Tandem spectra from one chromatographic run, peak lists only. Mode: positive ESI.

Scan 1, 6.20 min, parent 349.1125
175.0486 160
223.0956 177
245.0458 111
269.1161 106
271.0367 124
278.9404 132
287.2599 140
291.9734 131
293.0690 171
302.9680 243
304.0878 130
311.0009 135
312.1203 197
313.0778 118
319.0171 108
319.9810 125
320.8819 117
329.1119 707
329.8838 138
330.0856 180
331.0399 999
332.0334 319

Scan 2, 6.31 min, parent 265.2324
134.9972 20
139.0448 135
148.9918 12
159.1223 29
171.0699 21
175.0403 57
177.0655 47
180.0736 11
187.0343 25
191.0559 57
203.0410 999
204.0990 50
205.0368 16
215.0500 26
219.0755 55
229.0298 12
245.1587 27
247.0330 855
248.0556 58
253.8427 11

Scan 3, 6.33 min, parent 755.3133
299.9584 246
397.1102 115
415.0257 177
427.1925 175
457.1718 117
463.0103 135
489.0038 276
627.0717 144
657.0527 453
658.0183 381
687.1061 122
689.8880 117
692.0144 175
692.3569 132
693.2112 148
706.0590 128
706.9882 999
708.0863 398
718.0034 155
736.3865 133
737.0392 136
738.0237 135

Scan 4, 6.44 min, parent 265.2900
139.0761 152
149.1361 116
153.0183 229
157.0797 144
159.0715 225
161.0532 242
177.0677 109
195.0529 168
203.0539 999
204.9866 152
207.0618 192
209.0639 512
219.0624 165
222.8817 207
228.0704 108
232.0842 112
234.0531 121
245.1708 431
246.1353 333
247.0850 984
249.9120 210
254.1326 154

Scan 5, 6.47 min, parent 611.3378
416.1809 97
493.9913 107
498.0622 124
515.0688 756
515.9981 97
516.2682 112
543.0182 261
543.9742 215
557.0479 128
560.9779 155
564.9481 159
565.9301 162
569.9185 98
572.9301 236
574.1589 193
575.9169 225
591.0065 300
591.9232 130
593.0326 999
594.0204 449
594.9574 367
609.0161 367

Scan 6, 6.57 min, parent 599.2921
207.0151 25
273.0233 119
274.0532 29
291.0481 25
309.0096 33
354.0235 27
370.0758 35
514.2579 30
527.0735 34
545.0131 129
545.9900 38
563.0271 340
564.0179 94
564.9863 39
580.0457 44
580.2990 31
581.0212 999
582.0109 309
583.0067 91
596.2167 26
596.7717 34
597.5928 42

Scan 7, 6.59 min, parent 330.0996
184.1177 62
225.1385 72
229.0542 72
265.1672 275
266.0484 153
267.1274 90
269.0648 101
270.0410 239
271.0202 86
282.0723 389
283.0852 290
283.2242 63
293.1650 93
297.0461 482
298.0708 125
299.1218 67
300.0200 178
301.9839 63
309.1104 79
310.0716 209
311.1303 999
312.1265 110

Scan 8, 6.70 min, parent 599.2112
207.0278 20
247.0794 11
273.0611 11
311.0546 12
339.0748 21
385.1094 12
518.0776 17
519.0957 11
527.0358 16
537.0281 12
539.0127 12
545.0543 50
562.1844 12
563.0282 688
564.0402 301
565.0549 37
579.0862 36
580.0944 39
581.0074 999
581.5888 15
581.9969 266
583.0306 28

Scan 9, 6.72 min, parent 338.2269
165.0041 607
200.9944 569
226.0447 320
256.3183 270
265.0650 265
270.9294 416
278.0909 247
278.8949 381
288.2375 236
289.0042 393
289.6932 290
290.2558 534
291.0469 488
294.0727 432
300.0383 244
307.0131 999
311.3582 547
314.9818 238
319.0221 833
320.1453 726
321.1422 428
324.7095 287

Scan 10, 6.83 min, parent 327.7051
189.1223 147
211.0912 92
213.1115 111
215.1225 81
223.1223 77
225.0887 70
227.1046 75
229.1335 85
239.0870 140
241.1388 104
249.1541 100
255.1236 69
263.1547 186
265.1728 127
267.1215 214
281.1260 394
282.1733 92
283.1098 88
291.1262 278
309.1078 999
310.1541 212
311.1183 174

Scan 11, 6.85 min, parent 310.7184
155.0965 216
187.0875 119
199.1081 107
209.1016 274
211.0993 171
215.1055 156
223.1344 236
224.1162 102
225.1133 142
227.1161 150
237.1114 114
241.0543 191
249.0874 196
253.0528 111
263.1192 441
265.1492 708
267.1266 334
281.1135 318
282.1110 123
291.1105 999
292.0680 192
293.0994 167

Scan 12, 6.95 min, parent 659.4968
288.0306 27
300.0101 33
305.9560 24
308.1362 26
316.0751 53
409.1457 42
410.1384 28
417.0543 27
427.0985 25
492.2218 27
583.1342 340
584.1168 164
597.1298 29
611.0696 565
612.0577 203
615.1968 60
616.2577 37
623.1537 118
624.2025 108
641.1874 999
642.2085 307
643.2302 33

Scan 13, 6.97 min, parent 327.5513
201.0394 92
203.0866 60
215.1208 62
216.0698 70
225.0605 134
227.1712 104
229.0816 66
239.0615 120
241.0816 78
249.0860 74
253.0909 92
255.1551 102
263.1202 200
267.1536 87
270.9999 93
281.1758 307
284.1528 62
291.1565 184
308.0684 61
309.1169 999
310.1226 71
311.0481 87

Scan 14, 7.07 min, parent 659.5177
288.0257 18
294.0291 28
296.1276 21
306.1312 38
409.1017 31
443.0923 30
583.1386 94
584.0392 41
593.0582 27
597.1957 31
598.1708 18
611.0706 266
612.0776 87
614.1149 30
615.0543 23
615.2930 48
623.2281 147
624.1750 86
640.2489 97
641.1655 999
642.1926 364
643.1654 72

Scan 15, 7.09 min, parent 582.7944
441.0574 119
457.0140 26
483.0558 35
501.0877 90
503.0779 39
509.0685 35
510.9864 42
517.0438 90
519.1239 50
527.0205 72
529.0549 300
530.0469 113
534.9221 29
535.1609 36
545.0171 216
546.0398 110
547.0229 798
548.0592 246
563.0479 301
563.9961 49
565.0485 999
566.0403 279

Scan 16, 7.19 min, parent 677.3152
252.0731 38
266.0349 94
284.0877 42
294.0521 975
295.0535 243
296.0559 31
300.0439 95
302.0846 33
312.1071 62
376.0492 90
378.9864 30
380.0342 32
411.1614 999
412.1570 219
493.0422 56
595.1047 237
596.0980 114
612.1391 37
612.9219 60
658.9563 156
659.0681 36
660.1338 42

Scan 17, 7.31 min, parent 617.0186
290.0624 103
291.0545 24
318.0796 50
320.0758 999
321.0714 215
339.9700 11
491.1321 28
598.0935 13
598.8837 13

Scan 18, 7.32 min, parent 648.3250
280.1629 69
280.8578 53
321.8937 120
331.9933 53
333.9066 92
334.9385 307
335.9745 75
360.9462 98
361.8952 142
362.9065 85
364.9795 177
391.9174 999
392.8985 275
488.0361 72
488.9257 55
519.9069 91
520.9837 84
567.0224 62
601.5859 66
617.1016 91
629.0795 59
630.9399 66

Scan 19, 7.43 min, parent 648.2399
356.1164 130
364.9631 187
391.9338 555
392.9204 167
498.1327 122
505.3410 231
506.1385 118
515.2416 160
521.0527 156
585.1333 116
600.3108 339
603.2018 140
610.8802 165
611.1282 130
617.2498 135
618.3149 999
619.2742 384
628.2675 596
629.1522 401
630.1472 498
631.1484 332
646.2582 260

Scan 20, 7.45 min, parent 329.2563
183.0949 75
197.0832 47
209.1321 73
211.0986 94
225.1270 170
226.0977 55
227.1312 60
229.0779 82
237.1543 51
243.1541 54
251.1065 88
255.1193 165
265.1669 336
266.0913 76
269.1404 63
275.1431 67
283.1375 273
293.1556 374
294.1233 65
301.1198 60
311.1429 999
312.0928 176

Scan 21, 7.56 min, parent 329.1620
199.1141 115
211.0562 120
213.0155 112
217.0927 90
225.1045 127
229.1154 103
241.0843 118
255.1162 116
257.1136 117
263.1223 105
265.1192 167
269.0929 114
271.1060 100
281.1293 184
283.1644 328
291.1360 85
293.1628 430
296.1936 111
309.1478 528
310.1729 151
311.1329 999
312.1436 150

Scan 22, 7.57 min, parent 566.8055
484.9770 13
489.1426 11
503.1455 18
507.1681 20
513.1119 59
514.0932 34
521.0804 15
529.0772 28
531.0623 623
532.0477 243
547.1340 68
548.2302 27
549.0428 999
549.9993 275

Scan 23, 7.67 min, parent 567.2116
413.1904 12
434.0166 10
450.0437 12
457.1273 13
491.9443 11
492.9964 16
502.8436 11
507.0144 13
513.0328 47
521.0598 11
530.0334 24
531.0425 172
532.0775 55
548.0405 210
549.0513 999
550.0365 340
551.0400 60

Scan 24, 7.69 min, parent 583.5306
229.0438 25
274.9908 22
423.0857 35
488.9920 24
501.0047 34
502.1042 21
503.0765 24
511.0301 82
512.0852 23
529.0524 520
530.0751 281
531.0560 59
545.9964 28
547.0376 999
548.0402 311
549.0500 570
564.0459 101
565.0376 947
565.5604 35
565.7122 29
566.0217 196
567.0522 385

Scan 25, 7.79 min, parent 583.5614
493.1340 12
511.0629 50
512.0908 26
529.0720 281
530.0701 164
531.0599 23
537.2212 12
547.0671 443
548.0520 165
549.0571 54
565.0340 999
565.4988 13
565.6836 18
566.0497 280
566.9998 60

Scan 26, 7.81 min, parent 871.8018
599.3099 79
600.2128 73
617.3260 71
627.2307 102
631.3253 66
659.3251 65
712.3912 196
713.3594 124
730.3406 261
731.5117 156
740.3876 213
741.2653 72
745.4278 65
772.3848 76
825.4547 742
826.5035 306
827.5074 152
843.4537 999
844.4389 524
845.3835 96
853.4216 489
854.3907 166

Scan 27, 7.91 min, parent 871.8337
599.3344 73
627.3264 65
659.3990 48
712.3807 244
713.3708 123
730.4608 206
731.3779 120
740.4036 235
741.4078 60
744.4359 77
757.4180 74
758.3215 61
772.3837 96
825.4788 664
826.4464 247
827.4887 105
835.4050 76
843.4601 999
844.4487 487
845.4150 112
853.4109 444
854.4277 183

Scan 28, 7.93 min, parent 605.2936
308.1661 40
328.9994 122
379.2019 257
380.1840 63
439.1118 71
464.2941 30
481.0345 31
491.0844 38
492.2136 999
493.1906 194
541.0487 157
542.0675 37
544.0754 31
559.0575 288
560.0701 70
562.1305 33
569.0374 91
570.0402 43
577.2346 77
585.0426 60
586.9988 296
587.9975 115

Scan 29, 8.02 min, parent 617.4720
175.0375 82
198.9454 36
209.2334 51
217.1165 43
264.2111 71
310.1925 334
311.2501 80
328.0719 34
338.1553 570
339.2137 91
356.1805 45
379.1529 49
415.2050 35
425.2232 600
426.1797 122
443.1925 999
444.1725 183
445.1373 44
512.2307 220
513.2386 56
597.9973 53
599.2848 163

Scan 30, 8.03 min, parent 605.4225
214.0843 95
353.3031 82
379.0337 166
379.2545 92
439.0887 90
463.0570 124
481.0512 345
492.2032 999
493.1661 197
524.1156 92
541.0258 616
541.1035 88
542.0747 249
554.0328 87
559.0249 915
559.9548 148
568.9699 263
570.1204 140
586.2440 86
587.0675 965
588.0640 445
589.0186 92

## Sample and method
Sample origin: Fungi
MS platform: amaZon X
Preparation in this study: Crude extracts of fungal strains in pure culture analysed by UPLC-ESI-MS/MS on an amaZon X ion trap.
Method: UPLC-ESI-MS/MS, amaZon X
Material: crude extract of pure fungal culture
Setting: root endosphere isolate
Title: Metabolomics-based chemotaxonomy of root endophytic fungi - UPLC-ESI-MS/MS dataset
